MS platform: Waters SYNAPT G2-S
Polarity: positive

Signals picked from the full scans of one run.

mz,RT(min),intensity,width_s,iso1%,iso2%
146.061,3.37,2.6e3,15,-,-
132.081,3.37,1.9e3,28,-,-
374.254,3.37,1.8e3,28,-,-
447.125,3.37,1.8e3,15,-,-
273.167,3.37,1.8e3,20,-,-
313.106,3.37,1.5e3,33,-,-
259.098,3.37,9.8e2,57,-,-
275.126,3.37,8.4e2,28,-,-
303.076,3.37,8.2e2,25,-,-
285.075,3.37,5.2e2,57,-,-
192.922,3.37,4.4e2,60,-,-
259.095,3.42,2.1e3,40,-,-
225.124,3.42,1.6e3,73,-,-
229.141,3.42,1.6e3,32,-,-
203.107,3.42,1.5e3,86,-,-
210.111,3.42,1.3e3,37,-,-
409.219,3.42,1.1e3,60,-,-
292.120,3.42,1.1e3,15,-,-
261.148,3.42,9.1e2,41,-,-
207.114,3.42,8.3e2,32,-,-
293.173,3.42,6.3e2,40,-,-
141.984,3.42,4.6e2,28,-,-
409.145,3.48,2.8e3,24,-,-
282.132,3.48,2.5e3,24,-,-
136.932,3.48,1.1e3,89,-,-
433.110,3.48,5.6e2,45,-,-
411.199,3.56,3.0e3,20,-,-
253.180,3.56,1.3e3,45,-,-
222.111,3.56,7.0e2,21,-,-
171.150,3.56,6.9e2,110,-,-
457.203,3.56,6.0e2,62,-,-
451.193,3.62,2.6e3,21,-,-
407.095,3.62,2.5e3,20,-,-
247.096,3.62,2.2e3,21,-,-
236.172,3.62,7.1e2,33,-,-
365.155,3.62,5.6e2,32,-,-
305.136,3.70,2.6e3,32,-,-
394.196,3.70,1.9e3,28,-,-
151.113,3.70,1.5e3,17,-,-
336.180,3.70,1.2e3,33,-,-
